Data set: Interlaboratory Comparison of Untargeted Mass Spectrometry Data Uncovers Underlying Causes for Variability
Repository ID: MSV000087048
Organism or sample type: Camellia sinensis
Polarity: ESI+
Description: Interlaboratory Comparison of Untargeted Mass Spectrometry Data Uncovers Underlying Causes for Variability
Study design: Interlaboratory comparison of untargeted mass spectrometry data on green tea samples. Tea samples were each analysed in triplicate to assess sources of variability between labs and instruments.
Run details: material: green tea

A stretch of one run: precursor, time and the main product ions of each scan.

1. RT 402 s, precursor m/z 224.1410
<peaks>
	207.0335   33
	166.0584   132
	165.0553   999
	142.9754   39
	138.9708   42
	122.0665   38
	121.0661   309
	119.0508   39
	101.9506   367
	100.1120   57
	99.9694   46
	93.0697   314
	79.0539   97
	58.0643   32
</peaks>

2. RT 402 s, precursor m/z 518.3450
<peaks>
	501.3221   62
	501.3012   46
	500.3116   255
	478.2677   53
	429.2029   74
	419.3239   46
	335.2568   330
	243.2131   60
	195.0015   54
	185.0829   77
	184.0725   999
	171.0970   51
	104.1071   522
	88.0411   124
</peaks>

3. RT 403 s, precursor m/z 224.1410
<peaks>
	166.0567   73
	165.0555   999
	142.9775   30
	138.9695   37
	121.0662   279
	119.0495   31
	109.0987   30
	101.9505   252
	100.1129   58
	93.0699   335
	91.0552   45
	79.0549   127
	60.0818   40
	58.0648   47
</peaks>

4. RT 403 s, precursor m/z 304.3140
<peaks>
	288.1920   42
	223.9895   53
	214.2475   47
	213.2411   120
	212.2380   999
	139.0392   207
	91.0534   606
</peaks>

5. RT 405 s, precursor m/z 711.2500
<peaks>
	711.3073   9
	711.2255   999
</peaks>

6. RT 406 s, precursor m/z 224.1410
<peaks>
	182.9648   45
	166.0574   110
	165.0554   999
	143.9610   33
	137.9650   32
	122.0676   35
	121.0645   339
	101.9495   235
	100.1125   43
	99.9679   39
	94.0733   35
	93.0704   349
	79.0549   60
	60.0821   42
</peaks>

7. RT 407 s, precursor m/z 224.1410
<peaks>
	166.0598   100
	165.0551   999
	142.9764   39
	137.9641   32
	122.0684   41
	121.0651   341
	119.0490   27
	101.9500   189
	100.1121   49
	93.0706   306
	91.0542   57
	79.0552   58
	60.0816   32
	58.0626   33
</peaks>

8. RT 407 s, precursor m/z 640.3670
<peaks>
	622.3381   208
	605.3281   97
	604.3239   298
	586.3134   175
	557.3082   320
	556.3015   999
	539.2957   84
	538.2937   274
	338.2762   133
	337.2744   481
	220.0354   77
	206.1017   81
	188.0910   184
	152.0705   135
</peaks>

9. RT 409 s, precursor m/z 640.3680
<peaks>
	622.3312   133
	605.3278   72
	604.3233   187
	586.3115   135
	558.3107   83
	557.3060   274
	556.3030   999
	539.2894   93
	538.2926   235
	338.2778   135
	337.2733   467
	206.1027   80
	188.0921   109
	152.0713   87
</peaks>

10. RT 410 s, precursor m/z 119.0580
<peaks>
	116.0613   43
	93.0721   44
	91.0551   999
	82.0605   43
	82.0508   39
	81.0682   117
	79.0518   46
	79.0187   194
	77.0416   79
	71.9878   77
	65.0364   60
	59.0698   82
	58.0646   197
</peaks>

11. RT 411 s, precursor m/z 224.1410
<peaks>
	166.0576   103
	165.0546   999
	143.1198   25
	142.9780   32
	122.0698   39
	121.0650   274
	119.0501   34
	109.1016   25
	101.9499   267
	100.1143   45
	93.0707   347
	79.0531   69
	60.0811   23
	58.0660   36
</peaks>

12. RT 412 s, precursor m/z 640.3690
<peaks>
	625.4432   121
	623.4339   88
	622.3340   164
	605.3183   87
	604.3221   142
	587.3157   119
	586.3082   165
	558.3235   83
	557.3076   339
	556.3029   999
	538.2903   228
	338.2713   87
	337.2842   235
	337.2701   507
</peaks>

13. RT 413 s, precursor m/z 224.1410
<peaks>
	182.9610   45
	166.0598   66
	165.0556   999
	137.9677   25
	121.0647   307
	119.0479   67
	101.9497   205
	100.1116   47
	99.9704   26
	94.0771   39
	93.0709   344
	91.0555   41
	79.0543   78
	58.0642   29
</peaks>

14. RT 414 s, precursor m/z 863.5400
<peaks>
	861.4719   162
	846.5493   339
	844.5078   570
	834.2017   124
	828.5126   112
	751.4370   149
	706.4430   133
	637.4744   165
	605.4760   296
	587.4506   192
	406.1496   133
	185.0730   130
	184.0738   999
	91.0511   115
</peaks>

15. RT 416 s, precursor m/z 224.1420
<peaks>
	207.0344   32
	182.9643   22
	167.0621   37
	166.0596   74
	165.0552   999
	122.0681   34
	121.0653   304
	119.0504   28
	101.9511   276
	100.1125   30
	96.9361   25
	93.0705   343
	91.0515   42
	79.0530   92
</peaks>

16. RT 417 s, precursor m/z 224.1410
<peaks>
	207.0343   121
	182.9609   37
	166.0583   136
	165.0561   999
	142.9794   78
	121.0661   289
	119.0510   101
	101.9505   307
	100.1121   52
	99.9700   33
	93.0710   297
	91.0539   42
	79.0547   130
	58.0650   52
</peaks>

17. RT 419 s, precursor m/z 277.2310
<peaks>
	259.2046   165
	235.1674   163
	163.1510   145
	149.1330   520
	147.1187   157
	135.1174   999
	133.1020   212
	121.1018   789
	109.1018   187
	107.0866   500
	95.0867   214
	93.0705   556
	81.0709   196
	79.0547   139
</peaks>

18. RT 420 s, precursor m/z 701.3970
<peaks>
	687.3975   377
	686.4169   528
	663.4073   467
	561.3788   322
	522.3430   301
	521.3436   836
	511.1410   508
	409.2234   354
	402.1937   395
	351.2483   338
	277.2190   404
	184.0791   999
	184.0698   984
	131.0440   263
</peaks>

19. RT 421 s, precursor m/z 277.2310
<peaks>
	163.1492   135
	149.1339   448
	147.1172   158
	136.1217   165
	135.1179   999
	133.1016   239
	121.1020   827
	119.0854   151
	109.1024   204
	107.0864   522
	95.0865   201
	93.0702   536
	81.0704   175
	79.0536   206
</peaks>

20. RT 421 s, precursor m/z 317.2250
<peaks>
	301.2284   125
	301.2092   157
	300.2034   236
	299.2343   165
	299.1968   999
	277.1390   163
	257.2298   154
	241.0682   130
	239.0936   210
	235.0982   181
	219.1741   177
	156.0356   204
	147.0335   174
	88.0748   246
</peaks>

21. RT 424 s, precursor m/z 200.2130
<peaks>
	181.0568   419
	173.0589   459
	159.1048   351
	158.9582   314
	144.1374   351
	121.0409   367
	119.9574   258
	117.9572   533
	117.9374   305
	117.1099   322
	102.0882   728
	88.0771   999
	76.9310   265
	74.0966   423
</peaks>

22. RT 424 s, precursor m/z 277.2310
<peaks>
	259.2061   121
	163.1480   193
	149.1324   568
	147.1158   133
	135.1185   999
	133.1018   234
	121.1023   641
	119.0858   131
	109.1017   189
	107.0868   473
	95.0869   297
	93.0707   457
	81.0703   198
	79.0545   219
</peaks>

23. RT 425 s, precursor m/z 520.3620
<peaks>
	503.3328   79
	502.3292   267
	337.2740   25
	258.1097   33
	185.0773   64
	184.1131   28
	184.0743   999
	105.1105   42
	104.1078   633
</peaks>

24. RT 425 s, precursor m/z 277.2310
<peaks>
	163.1489   191
	149.1329   601
	147.1168   174
	136.1198   166
	135.1173   999
	133.1022   219
	121.1019   771
	119.0859   173
	109.1007   212
	107.0866   517
	95.0861   176
	93.0704   599
	81.0704   202
	79.0550   212
</peaks>

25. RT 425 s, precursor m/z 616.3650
<peaks>
	598.3360   142
	580.3268   203
	562.3199   143
	533.3073   295
	532.3032   999
	514.2920   268
	314.2768   89
	313.2734   431
	283.0188   123
	206.0994   59
	189.0942   61
	188.0921   91
	170.0827   71
	152.0721   71
</peaks>

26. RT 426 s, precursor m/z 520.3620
<peaks>
	503.3311   76
	502.3298   267
	337.2721   27
	258.1111   31
	185.0773   57
	184.0740   999
	105.1110   38
	104.1076   609
	86.0973   20
</peaks>

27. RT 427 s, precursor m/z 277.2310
<peaks>
	263.2512   181
	201.0499   222
	177.1314   201
	163.1489   286
	161.1359   179
	149.1347   234
	135.1182   999
	121.1027   520
	119.0704   181
	109.0973   263
	107.0875   341
	95.0864   291
	93.0727   472
	81.0691   301
</peaks>

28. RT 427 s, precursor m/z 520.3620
<peaks>
	503.3307   79
	502.3285   307
	258.1115   37
	185.0771   69
	184.0739   999
	105.1109   35
	104.1076   614
	86.0982   31
</peaks>

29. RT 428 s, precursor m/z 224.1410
<peaks>
	166.0647   26
	166.0520   21
	165.0554   999
	142.9693   21
	122.0676   47
	121.0645   211
	119.0502   37
	101.9503   147
	100.1139   38
	93.0701   228
	91.0532   23
	79.0544   75
	60.0804   23
	58.0656   42
</peaks>

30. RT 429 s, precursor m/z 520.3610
<peaks>
	504.3371   21
	503.3358   110
	502.3282   206
	410.3026   25
	337.2758   59
	258.1100   41
	185.0772   70
	184.0737   999
	104.1072   607
</peaks>

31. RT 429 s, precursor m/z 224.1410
<peaks>
	166.0567   87
	165.0552   999
	141.9321   21
	121.0660   236
	119.0507   42
	101.9502   178
	100.1131   65
	93.0702   242
	79.0552   68
	60.0825   36
	58.0649   32
</peaks>

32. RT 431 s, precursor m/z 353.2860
<peaks>
	335.2597   74
	262.2257   219
	261.2218   999
	243.2112   209
	173.1329   119
	163.1494   82
	159.1166   70
	149.1331   126
	135.1172   140
	123.1176   75
	121.1015   89
	109.1016   103
	95.0860   96
	81.0706   69
</peaks>

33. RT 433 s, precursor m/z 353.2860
<peaks>
	262.2247   197
	261.2220   999
	243.2115   200
	187.1485   71
	173.1333   108
	163.1492   91
	149.1327   118
	135.1184   129
	123.1173   100
	121.1018   96
	109.1016   92
	107.0864   68
	95.0865   83
	81.0698   93
</peaks>

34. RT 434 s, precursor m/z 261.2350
<peaks>
	244.2149   292
	243.2127   974
	223.9813   240
	187.1487   366
	173.1327   312
	163.1449   486
	161.1324   316
	149.1320   690
	135.1169   999
	121.1027   660
	109.1003   265
	95.0860   298
	93.0702   697
	81.0700   338
</peaks>

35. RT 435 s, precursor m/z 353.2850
<peaks>
	315.1979   320
	262.2256   177
	261.2204   999
	243.2125   163
	233.2268   83
	187.1477   60
	187.1086   142
	173.1327   126
	149.1339   99
	135.1171   101
	123.1184   77
	119.0502   93
	95.0831   65
	81.0709   86
</peaks>

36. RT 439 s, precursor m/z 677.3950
<peaks>
	611.2360   322
	538.3828   322
	518.3591   717
	483.3482   311
	456.1787   593
	452.2256   361
	378.7111   373
	269.1793   299
	265.2552   565
	227.1366   440
	186.0788   356
	184.0750   999
	133.1003   440
	93.0301   350
</peaks>

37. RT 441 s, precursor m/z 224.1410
<peaks>
	167.0554   30
	166.0597   97
	165.0551   999
	142.9772   31
	137.9653   27
	122.0686   27
	121.0658   393
	119.0505   71
	101.9508   174
	100.1095   45
	98.9614   28
	93.0707   290
	91.0564   37
	79.0541   55
</peaks>

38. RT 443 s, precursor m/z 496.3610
<peaks>
	479.3321   77
	478.3289   260
	313.2733   28
	258.1097   35
	185.0768   61
	184.0737   999
	105.1109   36
	104.1075   616
</peaks>

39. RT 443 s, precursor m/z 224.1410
<peaks>
	167.0622   22
	166.0579   139
	165.0555   999
	142.9786   24
	141.9377   52
	137.9624   39
	122.0713   22
	121.0657   309
	119.0485   34
	101.9510   168
	99.9697   28
	93.0706   296
	91.0545   33
	79.0541   100
</peaks>

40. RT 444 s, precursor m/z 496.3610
<peaks>
	479.3322   73
	478.3293   275
	313.2729   29
	258.1105   28
	185.0769   63
	184.1132   31
	184.0740   999
	105.1106   36
	104.1078   614
	86.0968   24
</peaks>

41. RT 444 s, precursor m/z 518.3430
<peaks>
	461.2487   41
	460.2531   223
	459.2487   999
	184.0732   51
	105.1113   28
	104.1073   546
	86.0965   44
</peaks>

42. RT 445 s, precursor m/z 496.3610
<peaks>
	479.3327   79
	478.3278   259
	313.2727   32
	258.1112   36
	185.0769   57
	184.0736   999
	105.1105   31
	104.1077   596
	86.0967   23
</peaks>

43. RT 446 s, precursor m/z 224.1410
<peaks>
	166.0564   47
	165.0549   999
	137.9654   28
	122.0654   23
	121.0660   264
	119.0500   51
	101.9502   168
	100.1133   61
	99.9699   21
	93.0695   315
	91.0526   38
	79.0546   67
	60.0794   30
	58.0653   51
</peaks>

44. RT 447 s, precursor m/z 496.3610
<peaks>
	479.3359   86
	478.3292   266
	313.2701   26
	258.1117   48
	185.0775   76
	184.0738   999
	105.1106   29
	104.1078   587
	86.0969   23
</peaks>

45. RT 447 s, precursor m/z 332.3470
<peaks>
	241.2713   249
	240.2681   999
	91.0557   490
</peaks>

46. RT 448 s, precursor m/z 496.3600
<peaks>
	479.3328   76
	478.3281   269
	258.1102   28
	185.0768   45
	184.0738   999
	105.1112   41
	104.1078   584
	86.0947   36
</peaks>

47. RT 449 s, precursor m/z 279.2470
<peaks>
	223.1694   102
	209.1531   105
	173.1324   197
	151.1480   130
	149.1335   179
	137.1331   374
	135.1162   164
	123.1173   360
	121.1008   112
	109.1023   496
	107.0856   98
	95.0860   999
	81.0706   809
	67.0549   313
</peaks>

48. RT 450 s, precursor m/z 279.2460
<peaks>
	261.2229   181
	209.1519   160
	173.1331   280
	159.1165   239
	151.1466   198
	137.1331   414
	135.1168   156
	131.0846   169
	123.1176   442
	121.1001   170
	109.1019   482
	95.0862   999
	81.0703   943
	67.0551   330
</peaks>

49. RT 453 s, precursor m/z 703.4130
<peaks>
	457.2844   309
	184.0725   999
</peaks>

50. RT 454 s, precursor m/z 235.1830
<peaks>
	219.1588   38
	195.0885   161
	180.1108   87
	179.1074   999
	138.0693   66
	57.0697   72
</peaks>

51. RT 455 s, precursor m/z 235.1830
<peaks>
	195.0877   284
	180.1128   182
	179.1071   999
	179.0664   38
	177.0547   59
	163.1511   37
	138.0661   132
	119.0497   45
	116.0669   32
	97.0994   34
	69.0677   40
	68.9575   77
	57.0702   85
</peaks>

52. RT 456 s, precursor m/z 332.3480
<peaks>
	291.1343   50
	277.2219   59
	251.0945   72
	241.2725   153
	240.2677   999
	107.0869   49
	95.0830   76
	91.0540   410
</peaks>

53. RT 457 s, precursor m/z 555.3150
<peaks>
	537.2818   82
	401.2896   124
	394.2407   28
	393.2397   162
	383.2853   27
	317.0636   129
	315.2787   28
	314.2748   255
	313.2741   999
	240.2367   28
	239.2385   137
	155.0107   604
	133.0855   49
	89.0613   56
</peaks>

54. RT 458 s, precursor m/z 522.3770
<peaks>
	506.3495   23
	505.3470   91
	504.3448   311
	339.2896   27
	258.1102   38
	185.0775   63
	184.0738   999
	105.1101   40
	104.1077   641
	86.0972   22
</peaks>

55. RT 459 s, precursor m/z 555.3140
<peaks>
	537.2834   93
	401.2895   84
	394.2434   35
	393.2380   161
	317.0631   129
	314.2768   147
	313.2740   999
	239.2433   66
	239.2302   88
	177.1128   36
	155.0110   443
	133.0864   57
	89.0599   82
	85.0978   36
</peaks>

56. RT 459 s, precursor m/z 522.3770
<peaks>
	505.3489   84
	504.3451   280
	339.2905   26
	258.1105   26
	185.0769   58
	184.1128   20
	184.0741   999
	105.1107   37
	104.1078   615
</peaks>

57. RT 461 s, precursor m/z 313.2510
<peaks>
	268.2668   905
	257.2424   631
	239.2386   973
	155.0702   870
	123.1171   802
	109.1058   829
	97.1019   932
	95.0862   489
	91.0527   522
	85.1017   699
	83.0851   999
	81.0687   792
	71.0844   690
	57.0716   471
</peaks>

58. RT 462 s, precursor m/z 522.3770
<peaks>
	506.3510   23
	505.3485   93
	504.3437   304
	339.2833   35
	258.1113   27
	185.0783   52
	184.0742   999
	105.1087   49
	104.1074   668
</peaks>

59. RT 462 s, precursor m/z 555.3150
<peaks>
	537.2836   83
	401.2904   163
	394.2404   35
	393.2392   147
	317.0649   132
	315.2800   43
	314.2761   178
	313.2739   999
	299.0555   30
	240.2412   36
	239.2362   161
	155.0111   663
	109.1019   33
	98.9797   32
</peaks>

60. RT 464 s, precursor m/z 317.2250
<peaks>
	293.0564   387
	279.2755   271
	278.3075   248
	278.2631   999
	277.2362   448
	271.1469   300
	233.8129   400
	219.1718   667
	217.0462   368
	195.0161   232
	147.0286   523
	135.1169   242
	129.1312   252
	100.1134   345
</peaks>

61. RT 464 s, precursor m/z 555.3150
<peaks>
	538.2946   26
	537.2822   128
	402.2855   27
	401.2898   122
	394.2429   36
	393.2393   223
	383.2775   28
	317.0656   119
	314.2758   230
	313.2741   999
	239.2357   200
	156.0161   29
	155.0111   575
	109.1027   31
</peaks>

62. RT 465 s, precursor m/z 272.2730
<peaks>
	256.2344   172
	255.2329   999
	254.2474   211
	237.9723   56
	235.1736   57
	231.1272   62
	211.2057   89
	201.1277   62
	157.0620   69
	109.1026   148
	85.1020   75
	81.0694   140
	69.0689   75
	62.0604   759
</peaks>

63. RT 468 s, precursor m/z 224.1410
<peaks>
	179.1238   36
	166.0581   78
	165.0550   999
	147.0432   66
	141.9400   36
	121.0654   308
	119.0493   86
	105.0339   183
	101.9523   156
	100.1123   36
	99.9661   56
	93.0692   351
	79.0535   91
	58.0646   46
</peaks>

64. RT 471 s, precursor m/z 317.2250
<peaks>
	314.0203   166
	303.1424   208
	283.3137   228
	279.0993   359
	262.1507   208
	234.1666   166
	232.1438   222
	219.1742   999
	219.1102   212
	184.1805   178
	156.8955   252
	133.0978   282
	132.0800   231
	97.1021   270
</peaks>

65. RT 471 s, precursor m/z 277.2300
<peaks>
	259.2043   902
	249.2077   525
	237.9917   600
	235.1752   554
	235.1634   537
	221.1848   503
	135.1173   999
	133.1006   925
	131.0840   511
	129.0637   548
	121.1040   919
	95.0870   934
	95.0495   479
	67.0548   613
</peaks>

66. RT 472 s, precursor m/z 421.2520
<peaks>
	341.1723   35
	322.1471   143
	321.1443   999
	221.0545   165
	203.0437   105
	146.9824   301
</peaks>

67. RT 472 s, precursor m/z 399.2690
<peaks>
	358.1481   31
	357.1468   91
	300.1647   68
	299.1625   474
	296.2968   34
	283.2663   28
	243.0985   38
	200.0771   81
	199.0735   999
	143.0112   90
	101.0965   211
	98.9857   49
	83.0856   124
	57.0696   45
</peaks>

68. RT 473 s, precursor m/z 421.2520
<peaks>
	341.1763   83
	322.1465   136
	321.1435   999
	221.0551   121
	203.0440   180
	146.9816   316
	112.0765   35
</peaks>

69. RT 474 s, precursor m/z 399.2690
<peaks>
	358.1482   166
	357.1480   276
	300.1633   62
	299.1606   591
	296.2940   180
	283.2607   49
	243.1009   49
	200.0756   86
	199.0738   999
	143.0120   156
	101.0965   205
	98.9839   60
	97.0271   31
	83.0863   148
</peaks>

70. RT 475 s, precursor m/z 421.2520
<peaks>
	405.3016   33
	341.1761   115
	322.1451   144
	321.1439   999
	221.0544   132
	219.1795   30
	213.0468   35
	204.0427   29
	203.0443   110
	169.0462   26
	146.9816   372
	127.0360   32
	85.1015   43
	81.0745   47
</peaks>

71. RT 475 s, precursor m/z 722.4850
<peaks>
	572.8394   23
	185.0771   75
	184.0738   999
</peaks>

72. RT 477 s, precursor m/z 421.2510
<peaks>
	405.3172   75
	382.4032   59
	343.1276   44
	341.1745   186
	335.2314   29
	322.1458   150
	321.1457   999
	221.0558   196
	219.1736   70
	203.0473   67
	184.0751   37
	146.9841   284
	146.9558   34
	102.0628   34
</peaks>

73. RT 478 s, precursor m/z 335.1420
<peaks>
	317.1194   175
	261.2165   246
	168.1514   329
	163.1479   170
	149.1351   393
	135.1166   779
	123.1225   666
	123.1126   206
	121.1013   373
	109.1028   774
	95.0841   706
	81.0702   999
	69.0690   298
	67.0537   275
</peaks>

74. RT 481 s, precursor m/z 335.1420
<peaks>
	321.3086   492
	320.2497   480
	261.2214   523
	221.1229   416
	125.0219   573
	123.1180   391
	121.1008   999
	109.1026   476
	103.0402   380
	97.1007   744
	95.0878   692
	93.0755   380
	81.0691   961
	79.0548   422
</peaks>

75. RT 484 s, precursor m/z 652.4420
<peaks>
	185.0754   52
	184.0742   999
</peaks>

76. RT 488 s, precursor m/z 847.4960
<peaks>
	184.0732   999
</peaks>

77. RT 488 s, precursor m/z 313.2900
<peaks>
	258.2511   227
	257.2475   999
	239.2373   434
	137.1357   165
	123.1178   493
	109.1019   624
	97.1032   246
	95.0854   783
	91.0551   165
	85.1022   730
	83.0865   404
	81.0703   422
	71.0865   635
	57.0711   193
</peaks>

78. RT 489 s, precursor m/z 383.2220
<peaks>
	346.2184   152
	345.2177   855
	345.1480   165
	343.1344   139
	339.2097   265
	325.3316   256
	324.3273   999
	283.1511   193
	283.1364   224
	280.1720   194
	187.1095   96
	175.1130   104
	140.1562   123
	105.0704   212
</peaks>

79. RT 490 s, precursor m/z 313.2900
<peaks>
	268.2652   221
	258.2535   452
	257.2477   966
	239.2374   543
	123.1163   403
	111.1169   267
	109.1038   805
	97.0995   351
	95.0863   999
	85.1032   690
	83.0858   308
	81.0700   388
	71.0856   370
	69.0719   270
</peaks>

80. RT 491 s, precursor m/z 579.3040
<peaks>
	539.3678   21
	355.2750   32
	354.2694   221
	353.2663   999
	341.0514   32
	339.2895   22
	249.0035   31
	230.9940   43
</peaks>

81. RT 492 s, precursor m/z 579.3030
<peaks>
	561.2673   27
	539.3696   33
	355.2740   30
	354.2702   221
	353.2668   999
	341.0514   40
	249.0030   22
	230.9940   46
</peaks>

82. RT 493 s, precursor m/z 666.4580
<peaks>
	185.0772   75
	184.0737   999
</peaks>

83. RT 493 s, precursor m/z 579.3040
<peaks>
	563.3879   35
	561.2695   23
	539.3730   33
	539.2639   23
	355.2733   29
	354.2704   204
	353.2664   999
	341.0514   31
	249.0042   31
	230.9919   33
</peaks>

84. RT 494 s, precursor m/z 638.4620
<peaks>
	601.2640   355
	597.2422   41
	596.2554   33
	185.0772   49
	184.0739   999
</peaks>

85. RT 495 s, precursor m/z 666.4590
<peaks>
	185.0768   65
	184.0742   999
</peaks>

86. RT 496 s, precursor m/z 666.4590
<peaks>
	185.0773   60
	184.0743   999
</peaks>

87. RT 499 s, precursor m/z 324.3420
<peaks>
	308.2900   697
	285.1013   732
	284.3338   302
	284.2999   999
	284.2849   400
	265.1420   432
	251.1740   288
	133.1006   321
	125.1340   311
	123.1129   265
	97.1050   358
	95.0851   251
	83.0866   356
	69.0715   344
</peaks>

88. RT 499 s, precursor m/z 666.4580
<peaks>
	651.2561   38
	651.2273   27
	629.4265   26
	629.3970   28
	371.1645   25
	186.0806   22
	185.0829   26
	185.0687   40
	184.0736   999
	177.1109   45
</peaks>

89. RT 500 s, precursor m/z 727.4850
<peaks>
	184.0769   999
</peaks>

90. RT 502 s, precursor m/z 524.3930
<peaks>
	508.3660   28
	507.3660   86
	506.3575   279
	258.1087   36
	185.0765   58
	184.0741   999
	105.1107   24
	104.1077   687
</peaks>

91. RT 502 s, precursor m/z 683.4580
<peaks>
	184.0732   999
</peaks>
